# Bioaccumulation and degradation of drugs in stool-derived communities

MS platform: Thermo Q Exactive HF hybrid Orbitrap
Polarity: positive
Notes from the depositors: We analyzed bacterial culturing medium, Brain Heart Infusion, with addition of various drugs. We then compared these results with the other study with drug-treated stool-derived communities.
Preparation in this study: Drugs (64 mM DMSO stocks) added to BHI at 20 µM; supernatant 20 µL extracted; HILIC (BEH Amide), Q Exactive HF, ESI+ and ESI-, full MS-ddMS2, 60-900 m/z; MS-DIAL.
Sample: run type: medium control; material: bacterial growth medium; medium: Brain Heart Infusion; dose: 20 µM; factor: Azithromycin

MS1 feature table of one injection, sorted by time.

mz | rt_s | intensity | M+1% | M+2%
229.0641 | 132 | 3.9e6 | - | -
276.1708 | 132 | 3.8e6 | - | -
360.1947 | 132 | 2.8e6 | 21 | -
638.3876 | 132 | 2.1e6 | 31 | -
376.2512 | 132 | 1.6e6 | 35 | -
229.1548 | 132 | 1.5e6 | - | -
305.1497 | 132 | 1.3e6 | - | -
259.1653 | 132 | 1.2e6 | - | -
399.2597 | 132 | 1.2e6 | - | -
114.0664 | 132 | 1.1e6 | - | -
126.0663 | 132 | 1.1e6 | - | -
602.3669 | 132 | 1.1e6 | - | -
315.1915 | 132 | 9.4e5 | - | -
413.2756 | 132 | 8.6e5 | - | -
618.3618 | 132 | 8.1e5 | 45 | -
414.2351 | 132 | 7.8e5 | - | -
349.1759 | 132 | 6.8e5 | - | -
399.2733 | 132 | 6.4e5 | - | -
289.2235 | 132 | 6.2e5 | - | -
419.1902 | 132 | 5.9e5 | - | -
228.0689 | 132 | 5.8e5 | - | -
60.5460 | 132 | 5.1e5 | - | -
616.3822 | 132 | 5.0e5 | - | -
219.1240 | 132 | 4.2e5 | - | -
339.1663 | 132 | 4.1e5 | - | -
314.1495 | 132 | 3.8e5 | - | -
267.1163 | 132 | 3.8e5 | - | -
253.1008 | 132 | 3.8e5 | - | -
60.5469 | 132 | 3.8e5 | - | -
243.1835 | 132 | 3.6e5 | - | -
213.1233 | 132 | 4.7e6 | 12 | -
207.0877 | 132 | 3.8e6 | - | -
115.0868 | 132 | 3.6e6 | - | -
303.1061 | 132 | 3.5e6 | - | -
185.1284 | 132 | 2.5e6 | - | -
153.0539 | 132 | 2.3e6 | - | -
376.1604 | 132 | 2.0e6 | - | -
271.1652 | 132 | 1.8e6 | - | -
461.3335 | 132 | 1.8e6 | - | -
181.0971 | 132 | 1.7e6 | - | -
258.1086 | 132 | 1.6e6 | - | -
236.1758 | 132 | 1.5e6 | - | -
548.2576 | 132 | 1.5e6 | - | -
378.1657 | 132 | 1.4e6 | - | -
268.1039 | 132 | 1.4e6 | - | -
88.0761 | 132 | 1.3e6 | - | -
210.1600 | 132 | 1.2e6 | - | -
358.2085 | 132 | 1.1e6 | - | -
547.2975 | 132 | 1.1e6 | - | -
428.2505 | 132 | 1.1e6 | - | -
355.1613 | 132 | 1.0e6 | - | -
210.1105 | 132 | 1.0e6 | - | -
135.0302 | 132 | 9.4e5 | - | -
302.1710 | 132 | 9.2e5 | - | -
259.1290 | 132 | 9.0e5 | - | -
210.1352 | 132 | 9.0e5 | - | -
351.2024 | 132 | 8.3e5 | - | -
441.2228 | 132 | 7.9e5 | 45 | -
182.0811 | 132 | 7.8e5 | - | -
99.3006 | 132 | 7.3e5 | - | -
240.1229 | 132 | 6.9e5 | - | -
136.0618 | 132 | 6.6e5 | - | -
321.1445 | 132 | 6.5e5 | - | -
126.0551 | 132 | 6.4e5 | - | -
99.3026 | 132 | 5.4e5 | - | -
172.9564 | 132 | 5.2e5 | - | -
62.0357 | 132 | 5.1e5 | - | -
379.1974 | 132 | 5.0e5 | - | -
317.1708 | 132 | 4.6e5 | - | -
394.1764 | 132 | 4.6e5 | - | -
442.2658 | 132 | 4.5e5 | - | -
415.2188 | 132 | 4.4e5 | - | -
264.2432 | 132 | 4.4e5 | - | -
720.3816 | 132 | 4.4e5 | - | -
477.2711 | 132 | 4.4e5 | - | -
298.1149 | 132 | 4.0e5 | - | -
158.0812 | 132 | 3.7e5 | - | -
228.1346 | 132 | 3.6e5 | - | -
332.1819 | 132 | 3.5e5 | - | -
588.3066 | 132 | 3.4e5 | - | -
251.1139 | 132 | 4.0e6 | - | -
358.1427 | 132 | 2.4e6 | 18 | -
239.1390 | 132 | 1.9e6 | - | -
604.3454 | 132 | 1.8e6 | 31 | -
326.1710 | 132 | 1.4e6 | - | -
240.1705 | 132 | 1.4e6 | - | -
346.2339 | 132 | 1.2e6 | - | -
335.1458 | 132 | 1.1e6 | - | -
140.0818 | 132 | 1.1e6 | - | -
258.1338 | 132 | 1.1e6 | - | -
225.0870 | 132 | 1.0e6 | - | -
217.1547 | 132 | 7.3e5 | - | -
185.0920 | 132 | 7.3e5 | - | -
350.2075 | 132 | 5.7e5 | - | -
190.1075 | 132 | 5.6e5 | - | -
123.0554 | 132 | 5.4e5 | - | -
145.1336 | 132 | 5.2e5 | - | -
232.1290 | 132 | 5.2e5 | - | -
199.1078 | 132 | 5.1e5 | - | -
250.1187 | 132 | 5.0e5 | - | -
484.2770 | 132 | 4.7e5 | - | -
507.2086 | 132 | 4.4e5 | - | -
243.1341 | 132 | 4.2e5 | - | -
504.2917 | 132 | 3.6e5 | - | -
136.0758 | 132 | 3.5e5 | - | -
392.2183 | 132 | 3.4e5 | - | -
274.1395 | 132 | 3.3e5 | - | -
404.1329 | 133 | 2.8e6 | - | -
689.4346 | 133 | 2.8e6 | 44 | 11
235.0748 | 133 | 1.8e6 | - | -
209.1285 | 133 | 1.5e6 | - | -
429.2347 | 133 | 1.1e6 | - | -
484.3128 | 133 | 1.0e6 | 27 | -
279.6680 | 133 | 8.7e5 | - | -
150.0583 | 133 | 7.2e5 | - | -
653.3394 | 133 | 5.2e5 | 50 | -
502.6758 | 133 | 5.0e5 | 91 | -
483.2874 | 133 | 4.9e5 | - | -
132.5721 | 133 | 4.8e5 | - | -
183.0765 | 133 | 4.6e5 | - | -
373.2447 | 133 | 4.1e5 | - | -
368.2181 | 133 | 4.0e5 | - | -
188.1393 | 133 | 3.7e5 | - | -
552.2795 | 133 | 3.5e5 | - | -
286.1759 | 133 | 3.3e5 | - | -
344.1816 | 133 | 2.9e6 | 15 | -
225.1235 | 133 | 1.4e6 | - | -
317.1818 | 133 | 1.1e6 | - | -
193.0972 | 133 | 6.4e5 | - | -
265.6525 | 133 | 5.1e5 | - | -
189.1233 | 133 | 3.7e5 | - | -
516.2849 | 133 | 3.5e5 | - | -
318.1659 | 133 | 3.4e5 | - | -
345.2211 | 134 | 1.4e6 | 47 | -
203.1293 | 134 | 9.6e5 | - | -
232.1676 | 134 | 6.9e5 | - | -
303.2107 | 134 | 5.4e5 | - | -
214.0846 | 134 | 3.8e5 | - | -
338.1822 | 134 | 2.3e6 | 18 | -
419.2321 | 134 | 2.2e6 | 18 | -
233.1033 | 134 | 2.0e6 | - | -
394.2261 | 134 | 1.5e6 | - | -
329.1498 | 134 | 1.3e6 | - | -
474.2351 | 134 | 9.7e5 | 35 | -
162.0761 | 134 | 7.6e5 | - | -
719.0579 | 134 | 7.1e5 | - | -
228.1230 | 134 | 6.7e5 | - | -
219.0976 | 134 | 6.3e5 | - | -
338.0501 | 134 | 5.8e5 | - | -
499.0575 | 134 | 4.4e5 | - | -
272.1240 | 134 | 4.4e5 | - | -
713.0671 | 134 | 3.4e6 | 12 | 82
343.1877 | 134 | 2.9e6 | 16 | -
711.0698 | 134 | 2.7e6 | 13 | -
63.5394 | 134 | 2.0e6 | - | -
717.0613 | 134 | 1.7e6 | - | -
146.0812 | 134 | 1.6e6 | - | -
709.0731 | 134 | 1.4e6 | - | -
279.0979 | 134 | 1.1e6 | - | -
334.1398 | 134 | 5.5e5 | - | -
226.1185 | 134 | 4.7e5 | - | -
446.0537 | 134 | 4.3e5 | - | -
444.0569 | 134 | 4.1e5 | - | -
340.0475 | 134 | 3.8e5 | - | -
501.0547 | 134 | 3.3e5 | - | -
132.0656 | 135 | 2.9e6 | - | -
160.1081 | 135 | 2.2e6 | - | -
229.0832 | 135 | 6.8e5 | - | -
63.7900 | 135 | 4.5e5 | - | -
202.0823 | 135 | 2.6e6 | - | -
247.1079 | 135 | 2.0e6 | - | -
185.0557 | 135 | 1.3e6 | - | -
130.0500 | 135 | 5.7e5 | - | -
129.1022 | 136 | 4.0e6 | - | -
336.1920 | 136 | 1.2e6 | - | -
490.2762 | 136 | 1.2e6 | - | -
375.1912 | 136 | 1.1e6 | - | -
159.1241 | 136 | 1.1e6 | - | -
157.1085 | 136 | 1.0e6 | - | -
63.7915 | 136 | 9.8e5 | - | -
371.1927 | 136 | 7.2e5 | - | -
332.1274 | 136 | 6.2e5 | - | -
427.2070 | 136 | 5.8e5 | - | -
496.2762 | 136 | 5.1e5 | - | -
257.1497 | 136 | 4.9e5 | - | -
194.1289 | 136 | 4.6e5 | - | -
256.1295 | 136 | 4.2e5 | - | -
338.1351 | 136 | 4.1e5 | - | -
261.1274 | 136 | 3.8e5 | - | -
141.1023 | 136 | 4.2e6 | - | -
227.1391 | 136 | 3.2e6 | - | -
216.0979 | 136 | 3.0e6 | - | -
196.0968 | 136 | 2.5e6 | - | -
273.1918 | 136 | 2.2e6 | - | -
408.2240 | 136 | 2.1e6 | - | -
210.1006 | 136 | 1.7e6 | - | -
287.1716 | 136 | 1.4e6 | - | -
84.9117 | 136 | 1.2e6 | - | -
235.1439 | 136 | 1.1e6 | - | -
237.1346 | 136 | 7.7e5 | - | -
